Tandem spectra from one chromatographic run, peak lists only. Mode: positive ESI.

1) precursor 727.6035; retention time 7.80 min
**++++ (over 50%)** 727.5947
**++ (5 to 20%)** 59.0633	686.4373	686.4664
**+ (up to 5%)** 195.0333	325.2004	586.5146	669.5059	686.4095

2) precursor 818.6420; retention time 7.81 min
**++++ (over 50%)** 760.5822
**++ (5 to 20%)** 184.0736	759.5295
**+ (up to 5%)** 814.6528

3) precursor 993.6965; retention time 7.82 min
**++++ (over 50%)** 799.6622
**+++ (20 to 50%)** 993.6878
**++ (5 to 20%)** 184.0740
**+ (up to 5%)** 781.6625

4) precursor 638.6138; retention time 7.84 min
**++++ (over 50%)** 603.5230
**+++ (20 to 50%)** 638.6106
**++ (5 to 20%)** 337.2751	338.2756	339.2861	340.2894	341.2929	621.5315
**+ (up to 5%)** 283.2625	311.2948	602.5159	621.3060

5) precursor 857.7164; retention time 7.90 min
**++++ (over 50%)** 799.6602
**++ (5 to 20%)** 184.0729	857.7094

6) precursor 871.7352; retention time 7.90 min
**++++ (over 50%)** 813.6804
**++ (5 to 20%)** 184.0733	871.7347

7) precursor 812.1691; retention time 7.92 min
**++++ (over 50%)** 184.0728	809.6473	810.6544
**+++ (20 to 50%)** 750.5766	776.5967	787.6662	788.6703	793.6673	812.1583
**++ (5 to 20%)** 264.2701	265.2718	626.5831	627.5797	628.6005	631.6196	652.5991	751.5788	752.5747	777.5851	794.6735
**+ (up to 5%)** 753.5723	788.5981

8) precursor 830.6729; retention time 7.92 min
**++++ (over 50%)** 772.6188
**+++ (20 to 50%)** 830.6697
**++ (5 to 20%)** 184.0735
**+ (up to 5%)** 385.2715	813.6974	825.6699

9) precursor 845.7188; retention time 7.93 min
**++++ (over 50%)** 787.6674
**++ (5 to 20%)** 184.0732	845.7190

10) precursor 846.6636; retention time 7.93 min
**++++ (over 50%)** 788.6622
**+++ (20 to 50%)** 846.6620
**++ (5 to 20%)** 184.0735	787.6631

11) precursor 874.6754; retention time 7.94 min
**++++ (over 50%)** 874.6644
**+++ (20 to 50%)** 816.6772
**++ (5 to 20%)** 184.0729
**+ (up to 5%)** 185.0765	186.0774	815.4930	815.6187	815.6576	815.6971	844.6259	871.8264

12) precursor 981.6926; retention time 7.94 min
**++++ (over 50%)** 787.6664
**+++ (20 to 50%)** 981.6902
**++ (5 to 20%)** 184.0725

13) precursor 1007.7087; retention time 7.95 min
**++++ (over 50%)** 813.6827
**+++ (20 to 50%)** 1007.7073
**++ (5 to 20%)** 184.0732

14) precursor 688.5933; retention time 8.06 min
**++++ (over 50%)** 653.5682	688.5901
**+++ (20 to 50%)** 339.2886	671.5634
**++ (5 to 20%)** 313.2739	315.2692	341.3042	387.3164	389.3046	415.3399	579.5318
**+ (up to 5%)** 95.0882	239.2369	337.2733	387.2943	397.3285	653.4528

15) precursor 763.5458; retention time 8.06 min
**++++ (over 50%)** 184.0731	195.0347
**+++ (20 to 50%)** 185.0759
**++ (5 to 20%)** 186.0764	617.5128
**+ (up to 5%)** 116.9721	134.9850	168.9836

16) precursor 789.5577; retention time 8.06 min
**++++ (over 50%)** 184.0734	195.0361
**++ (5 to 20%)** 185.0763	186.0774	789.5538
**+ (up to 5%)** 116.9674	771.6633

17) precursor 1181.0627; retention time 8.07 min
**++++ (over 50%)** 551.5036	577.5171	612.5515
**+++ (20 to 50%)** 313.2738	586.5371	1181.0581
**++ (5 to 20%)** 339.2898	569.5168	595.5299

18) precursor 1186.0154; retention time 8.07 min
**++++ (over 50%)** 617.5098
**+++ (20 to 50%)** 591.4931	1186.0117

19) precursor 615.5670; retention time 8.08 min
**++++ (over 50%)** 580.5267
**+++ (20 to 50%)** 615.5658
**++ (5 to 20%)** 313.2750	314.2781	315.2834	316.2844	339.2889	340.2944	341.2953	342.2990	578.5186	579.5223	598.5344

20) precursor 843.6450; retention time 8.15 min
**++++ (over 50%)** 184.0734	785.5889
**+++ (20 to 50%)** 835.6600	836.6724
**++ (5 to 20%)** 185.0770	784.5698	784.6004	785.6493	837.6634	837.6929
**+ (up to 5%)** 186.0767	223.0988	666.6207	776.5905	780.6736	791.6089	791.6367	800.5526	813.6621	814.6879	823.6580	838.6392

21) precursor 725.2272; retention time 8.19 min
**++++ (over 50%)** 725.2255
**+++ (20 to 50%)** 195.0368	603.0339	621.0434	643.5266	665.0078
**++ (5 to 20%)** 59.0631	426.9923	427.0176	621.0125	666.4780
**+ (up to 5%)** 59.0783	217.0150	324.8975	427.8178	445.0162	449.0027	518.9384	542.4916	643.5893	664.9620	665.5048

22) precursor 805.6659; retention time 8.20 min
**++++ (over 50%)** 184.0728	787.6678	801.6821
**+++ (20 to 50%)** 185.0775	186.0791	643.5208	746.4861	747.6057
**++ (5 to 20%)** 59.0629	187.0804	622.4833	626.5767	640.5988	643.5436	750.5834	762.5445	764.5907	765.5952	786.5980	787.5960	802.6765
**+ (up to 5%)** 746.5992

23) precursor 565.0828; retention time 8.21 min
**++++ (over 50%)** 371.0538
**+++ (20 to 50%)** 195.0351
**++ (5 to 20%)** 268.9493	311.0002	329.0070	565.0834
**+ (up to 5%)** 116.9691	219.1774	353.0261	353.0495

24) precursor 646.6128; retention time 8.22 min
**++++ (over 50%)** 628.5979
**+++ (20 to 50%)** 646.6102
**++ (5 to 20%)** 262.2514	264.2670	610.5888
**+ (up to 5%)** 252.2653	280.2581	282.2806

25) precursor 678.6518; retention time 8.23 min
**++++ (over 50%)** 678.6567
**+++ (20 to 50%)** 59.0628	580.5500
**++ (5 to 20%)** 130.1246	262.2433	381.3042	407.3221	413.3110	413.3234
**+ (up to 5%)** 247.2110

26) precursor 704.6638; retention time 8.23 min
**++++ (over 50%)** 704.6595
**++ (5 to 20%)** 59.0621	184.0737
**+ (up to 5%)** 124.9942	185.0769	597.5102	628.6102	646.5875	669.5984

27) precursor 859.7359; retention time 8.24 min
**++++ (over 50%)** 801.6779
**++ (5 to 20%)** 184.0728	859.7309

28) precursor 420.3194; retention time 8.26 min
**++++ (over 50%)** 420.3194
**+++ (20 to 50%)** 411.3146
**++ (5 to 20%)** 107.0496	162.9478	222.0230	240.0305	264.2678	313.0079	325.0383	367.3374	385.3430	403.1508
**+ (up to 5%)** 71.0906	108.0555	149.0612	171.1333	180.9559	196.0378	250.2498	268.9755	284.9811	301.2092

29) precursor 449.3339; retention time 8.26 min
**++++ (over 50%)** 59.0629	449.3312
**+++ (20 to 50%)** 420.3255
**++ (5 to 20%)** 116.9684	196.0358	197.0399	253.0888
**+ (up to 5%)** 254.1035

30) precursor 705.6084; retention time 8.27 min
**++++ (over 50%)** 59.0641	184.0693
**+++ (20 to 50%)** 185.0738
**++ (5 to 20%)** 184.0782

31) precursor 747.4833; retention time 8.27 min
**++++ (over 50%)** 217.0194	553.4550	747.4918
**++ (5 to 20%)** 184.0764	553.4934	606.5607	745.1041
**+ (up to 5%)** 185.0781	360.3061	730.6340

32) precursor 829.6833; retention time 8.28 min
**++++ (over 50%)** 184.0735	811.6793
**+++ (20 to 50%)** 631.6163	649.6317	823.6626
**++ (5 to 20%)** 185.0748	264.2685	630.6107	764.5755	764.6112	776.5910
**+ (up to 5%)** 195.0350	265.2706	619.6124	619.6330	633.6308	648.6258	652.5883	667.6324	809.6358	810.6722	824.6575

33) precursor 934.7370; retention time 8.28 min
**++++ (over 50%)** 876.6800
**++ (5 to 20%)** 184.0730	849.6829	934.7384
**+ (up to 5%)** 790.5917

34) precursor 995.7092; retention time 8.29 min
**++++ (over 50%)** 801.6830
**++ (5 to 20%)** 184.0736	823.6604	995.7004

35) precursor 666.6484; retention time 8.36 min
**++++ (over 50%)** 666.6439
**++ (5 to 20%)** 59.0629	311.2961	369.3486	631.5616	648.6243
**+ (up to 5%)** 135.1261	264.2690	282.2957	300.2908	337.2750	338.2850	339.2812	340.2884	369.2941	465.3824	590.5911	630.6086	649.5541	664.5137

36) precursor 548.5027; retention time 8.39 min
**++++ (over 50%)** 419.3518	475.4132	548.4996
**+++ (20 to 50%)** 149.0600	167.0701
**++ (5 to 20%)** 107.0495	163.1118	531.4749
**+ (up to 5%)** 205.1221	219.1738

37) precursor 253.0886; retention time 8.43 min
**++++ (over 50%)** 116.9686	195.0363
**+++ (20 to 50%)** 59.0633
**++ (5 to 20%)** 134.9780	253.0896
**+ (up to 5%)** 88.9381	114.9531	152.9884

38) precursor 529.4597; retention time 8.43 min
**++++ (over 50%)** 529.4573
**+++ (20 to 50%)** 221.1183	259.1684
**++ (5 to 20%)** 147.0447	165.0553	203.1060	473.3977
**+ (up to 5%)** 57.0732	71.0885	119.0529	188.0808	277.1831	335.1116	335.2201

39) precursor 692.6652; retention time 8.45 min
**++++ (over 50%)** 692.6590
**++ (5 to 20%)** 59.0618	619.5052	619.5306
**+ (up to 5%)** 59.0676	184.0688	289.2534	369.3513	577.5233

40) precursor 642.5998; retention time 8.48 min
**++++ (over 50%)** 607.5593	642.5998
**++ (5 to 20%)** 340.2932	341.3017	342.3080
**+ (up to 5%)** 267.2600	313.2756	339.2891	343.3118	579.5294	606.5542	625.5575

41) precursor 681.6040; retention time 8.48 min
**++++ (over 50%)** 681.5988
**++ (5 to 20%)** 59.0633	341.3029	552.3323	664.4514
**+ (up to 5%)** 137.1326	267.2669	382.3058	383.3151	384.3262	397.3275	409.3267	410.3495	415.3394	463.3871	464.3967	492.3932	496.2687	520.4413	605.6163	608.3976	663.6517

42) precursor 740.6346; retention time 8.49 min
**++++ (over 50%)** 467.3736	740.6373
**+++ (20 to 50%)** 551.5006
**++ (5 to 20%)** 439.3492	453.3519	565.5439	619.5250	619.5429	680.5259	680.5546	681.5195	705.6308
**+ (up to 5%)** 59.0643	282.2805	439.3354	495.4155	537.4902	580.5414	681.4773	681.5490	705.6625	723.6221

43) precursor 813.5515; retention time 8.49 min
**++++ (over 50%)** 184.0739	217.0182	619.5249
**+++ (20 to 50%)** 795.6875
**++ (5 to 20%)** 633.6360	813.5492
**+ (up to 5%)** 264.2689	265.2711	615.6302

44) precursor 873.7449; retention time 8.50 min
**++++ (over 50%)** 815.6972
**++ (5 to 20%)** 184.0740	873.7482

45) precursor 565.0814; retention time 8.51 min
**++++ (over 50%)** 371.0535
**+++ (20 to 50%)** 195.0353
**++ (5 to 20%)** 329.0064	565.0876
**+ (up to 5%)** 116.9676	268.9512	310.9987	353.0457

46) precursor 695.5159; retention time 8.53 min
**++++ (over 50%)** 580.5340	695.5098
**+++ (20 to 50%)** 635.4872
**++ (5 to 20%)** 295.1917	323.2243
**+ (up to 5%)** 313.2041	341.2382	351.2150	379.2534	579.4557	579.5268	653.4924	678.5086

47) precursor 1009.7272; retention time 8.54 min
**++++ (over 50%)** 815.6939
**+++ (20 to 50%)** 1009.7202
**++ (5 to 20%)** 184.0725
**+ (up to 5%)** 413.2660	619.5249

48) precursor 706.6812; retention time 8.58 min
**++++ (over 50%)** 706.6770
**++ (5 to 20%)** 59.0625
**+ (up to 5%)** 184.0754	264.2660	409.3288	435.3412	437.3601	461.3572	463.3746	489.3930	517.4191	545.4498	573.4856	612.5935	621.5219	630.6134	647.5469	648.6048	648.6357

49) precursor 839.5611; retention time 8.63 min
**++++ (over 50%)** 645.5390	839.5724
**+++ (20 to 50%)** 217.0176	780.6114
**++ (5 to 20%)** 184.0731	655.6134	656.6207	779.6070
**+ (up to 5%)** 654.6104	762.5011	837.6780

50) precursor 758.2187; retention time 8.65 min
**++++ (over 50%)** 758.2179
**++ (5 to 20%)** 184.0734	281.0514	341.0180	355.0676	429.0884	503.1061
**+ (up to 5%)** 147.0659	149.0422	207.0294	221.0839	295.1038	299.0566	299.0676	326.9634	359.0256	369.1185	415.0331	756.1477

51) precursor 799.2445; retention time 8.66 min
**++++ (over 50%)** 217.0175	411.0449	799.2437
**+++ (20 to 50%)** 605.0720
**++ (5 to 20%)** 59.0625
**+ (up to 5%)** 184.0745	393.0336	587.0576

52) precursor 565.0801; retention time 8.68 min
**++++ (over 50%)** 371.0549
**+++ (20 to 50%)** 195.0359
**++ (5 to 20%)** 310.9985	329.0071	565.0829
**+ (up to 5%)** 116.9688	268.9520	353.0474

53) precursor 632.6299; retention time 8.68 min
**++++ (over 50%)** 632.6263
**++ (5 to 20%)** 266.2827	614.6211
**+ (up to 5%)** 137.1335	198.1876	262.2478	263.2511	264.2690	268.2990	282.2716	284.2933	329.2842	349.3417	366.3702	430.3763	595.5419	597.5632

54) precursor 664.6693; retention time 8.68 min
**++++ (over 50%)** 664.6647
**+++ (20 to 50%)** 646.6436
**++ (5 to 20%)** 59.0627	278.2880	279.2873	629.5508	646.6100	647.5389
**+ (up to 5%)** 280.2727	280.2922	281.2553	298.2955	369.3529	495.2617	496.2650	551.3257	552.3271	606.6090	608.4084	628.5957	629.5021	644.6486

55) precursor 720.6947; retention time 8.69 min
**++++ (over 50%)** 720.6946
**++ (5 to 20%)** 59.0628	579.5320
**+ (up to 5%)** 184.0744	278.2877	605.5427	626.6334	635.5523	644.6254	644.6483	689.2680	702.5856	718.2416

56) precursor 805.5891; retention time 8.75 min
**++++ (over 50%)** 195.0358
**+++ (20 to 50%)** 341.3050	342.3153	360.3214	429.2496	430.2463	622.4796	746.4752
**++ (5 to 20%)** 184.0719	268.2888	342.3020	343.3132	359.3175	428.2534	486.3818	574.4688	600.5053	743.4520	745.5560	745.5909	788.5345	788.5721

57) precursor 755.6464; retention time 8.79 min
**++++ (over 50%)** 755.6429
**++ (5 to 20%)** 59.0626	496.4456	635.4930	695.4997	695.5188
**+ (up to 5%)** 184.0766	217.0165	323.2293	454.3579	482.3927	580.5167	670.5959	673.6365	697.4964	725.5187	737.6194	753.2579

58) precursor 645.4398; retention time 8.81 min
**++++ (over 50%)** 645.4395
**++ (5 to 20%)** 342.3084	343.3130	610.5739
**+ (up to 5%)** 253.0865	341.3048	343.2902	344.3139	344.3304	383.2180	401.2224	439.2759	524.9860	589.3740	608.5549	610.6177

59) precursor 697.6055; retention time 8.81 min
**++++ (over 50%)** 697.5987
**+++ (20 to 50%)** 369.3488	370.3543
**++ (5 to 20%)** 59.0624	311.2238	582.5366	680.5521	680.5789
**+ (up to 5%)** 147.1230	243.2088	259.2422	288.2744	293.2061	294.2062	294.2157	312.2240	580.5480	582.5515	695.3965

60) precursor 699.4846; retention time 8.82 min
**++++ (over 50%)** 699.4936
**+++ (20 to 50%)** 370.3597	601.5155
**++ (5 to 20%)** 369.3539	579.5263	579.5503
**+ (up to 5%)** 59.0602	59.0701	120.9695	175.1451	369.3297	371.3617	550.4839	601.5421	664.5945

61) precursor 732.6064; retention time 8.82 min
**++++ (over 50%)** 647.5584	732.6103
**++ (5 to 20%)** 184.0718	411.3460	461.3665	571.4618	573.4939	650.5580	670.5350	715.5800
**+ (up to 5%)** 329.2436	433.3398	435.3393	435.3614	437.3500	437.3625	439.3686	459.3383	463.3708	463.3919	487.3730	599.4822

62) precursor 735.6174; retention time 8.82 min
**++++ (over 50%)** 735.6090
**+++ (20 to 50%)** 618.6088	636.6374
**++ (5 to 20%)** 59.0628	184.0769	610.2725	618.6379
**+ (up to 5%)** 111.0954	185.0756	250.2498	356.9758

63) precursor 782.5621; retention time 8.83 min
**++++ (over 50%)** 782.5641
**++ (5 to 20%)** 184.0742
**+ (up to 5%)** 323.2169	379.2497	437.3618	461.3771	496.3456	509.4149	511.3761	523.4414	537.4510	551.5211	577.5103	599.5036	621.4870	663.5317	722.5028	723.4908	723.5352	723.5667	747.6142	765.6419

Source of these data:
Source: Homo sapiens
Method: positive mode QTOF
Clinical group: bipolar disorder (type I)
Material: fasted plasma
Study: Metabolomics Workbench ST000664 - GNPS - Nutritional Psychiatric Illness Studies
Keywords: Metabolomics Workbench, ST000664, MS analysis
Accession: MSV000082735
